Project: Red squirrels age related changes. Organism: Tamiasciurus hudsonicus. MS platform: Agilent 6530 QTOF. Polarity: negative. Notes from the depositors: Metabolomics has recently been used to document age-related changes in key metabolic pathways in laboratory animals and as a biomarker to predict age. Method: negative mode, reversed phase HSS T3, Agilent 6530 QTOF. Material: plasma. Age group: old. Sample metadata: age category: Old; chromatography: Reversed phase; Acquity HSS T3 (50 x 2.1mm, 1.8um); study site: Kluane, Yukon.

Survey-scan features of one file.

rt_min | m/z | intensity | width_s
22.27 | 666.384 | 2.1e3 | 5
22.27 | 722.397 | 1.9e3 | 3
22.28 | 816.506 | 7.0e3 | 6
22.28 | 376.155 | 5.7e3 | 3
22.28 | 676.312 | 5.2e3 | 2
22.28 | 598.291 | 4.8e3 | 3
22.28 | 792.573 | 4.5e3 | 3
22.28 | 426.171 | 2.8e3 | 3
22.28 | 600.291 | 2.3e3 | 2
22.28 | 577.374 | 2.0e3 | 4
22.28 | 629.519 | 1.7e3 | 3
22.28 | 461.327 | 1.6e3 | 3
22.28 | 643.532 | 1.4e3 | 3
22.28 | 688.264 | 1.3e3 | 3
22.29 | 626.277 | 8.1e3 | 6
22.29 | 612.263 | 5.7e3 | 6
22.29 | 409.276 | 4.2e3 | 4
22.29 | 487.295 | 3.7e3 | 3
22.29 | 606.335 | 1.5e3 | 4
22.29 | 511.296 | 1.5e3 | 6
22.29 | 414.193 | 1.3e3 | 6
22.31 | 526.295 | 7.7e3 | 3
22.31 | 401.216 | 4.8e3 | 3
22.31 | 744.364 | 1.4e3 | 2
22.32 | 271.228 | 6.4e3 | 3
22.32 | 729.419 | 3.9e3 | 5
22.32 | 697.406 | 1.7e3 | 5
22.32 | 766.550 | 1.3e3 | 3
22.32 | 380.278 | 1.3e3 | 2
22.33 | 389.270 | 4.5e3 | 4
22.33 | 631.477 | 4.4e3 | 3
22.33 | 645.491 | 4.1e3 | 4
22.33 | 255.232 | 2.2e3 | 3
22.33 | 700.384 | 1.7e3 | 4
22.33 | 447.137 | 1.7e3 | 3
22.34 | 275.201 | 7.7e3 | 4
22.34 | 568.346 | 6.7e3 | 4
22.34 | 367.191 | 6.5e3 | 3
22.34 | 973.625 | 5.8e3 | 3
22.34 | 327.254 | 4.1e3 | 5
22.34 | 520.267 | 3.9e3 | 3
22.34 | 295.227 | 3.1e3 | 3
22.34 | 610.331 | 1.5e3 | 6
22.34 | 506.324 | 1.4e3 | 4
22.35 | 656.377 | 6.2e3 | 4
22.35 | 327.255 | 3.7e3 | 4
22.35 | 624.346 | 2.1e3 | 4
22.35 | 546.281 | 1.9e3 | 3
22.35 | 512.337 | 1.8e3 | 3
22.35 | 844.543 | 1.4e3 | 2
22.35 | 413.270 | 1.3e3 | 4
22.36 | 997.627 | 5.2e3 | 3
22.36 | 569.337 | 1.4e3 | 3
22.36 | 646.360 | 1.4e3 | 5
22.36 | 600.294 | 1.3e3 | 4
22.36 | 658.341 | 6.3e3 | 3
22.36 | 676.307 | 4.7e3 | 4
22.36 | 598.290 | 3.4e3 | 4
22.36 | 313.273 | 2.6e3 | 5
22.36 | 583.474 | 1.8e3 | 3
22.36 | 866.520 | 1.3e3 | 3
22.36 | 363.242 | 1.3e3 | 2
22.37 | 660.364 | 7.0e3 | 3
22.37 | 460.285 | 4.3e3 | 3
22.37 | 259.147 | 4.3e3 | 3
22.37 | 380.131 | 3.2e3 | 3
22.37 | 173.927 | 2.4e3 | 10
22.37 | 597.491 | 1.8e3 | 3
22.37 | 389.160 | 1.7e3 | 5
22.37 | 261.143 | 1.7e3 | 3
22.37 | 345.245 | 1.5e3 | 3
22.37 | 424.155 | 1.5e3 | 3
22.38 | 381.260 | 4.7e3 | 4
22.38 | 578.344 | 4.1e3 | 3
22.38 | 738.396 | 2.9e3 | 3
22.38 | 463.297 | 2.8e3 | 7
22.38 | 325.274 | 2.6e3 | 6
22.38 | 710.384 | 2.3e3 | 3
22.38 | 383.255 | 2.0e3 | 4
22.38 | 606.327 | 1.8e3 | 4
22.38 | 393.286 | 1.8e3 | 16
22.38 | 692.378 | 1.7e3 | 4
22.38 | 409.306 | 1.6e3 | 2
22.38 | 788.422 | 1.6e3 | 4
22.38 | 435.310 | 1.5e3 | 6
22.38 | 373.167 | 1.4e3 | 8
22.38 | 748.411 | 1.3e3 | 5
22.39 | 367.243 | 6.0e3 | 3
22.39 | 762.421 | 5.2e3 | 4
22.39 | 712.400 | 4.0e3 | 3
22.39 | 604.319 | 3.1e3 | 3
22.39 | 241.217 | 2.7e3 | 4
22.39 | 764.436 | 2.5e3 | 4
22.39 | 174.955 | 2.3e3 | 5
22.39 | 134.891 | 2.2e3 | 5
22.39 | 365.265 | 2.0e3 | 3
22.39 | 620.358 | 2.0e3 | 5
22.39 | 163.897 | 2.0e3 | 4
22.39 | 119.908 | 1.9e3 | 3
22.39 | 794.444 | 1.4e3 | 3
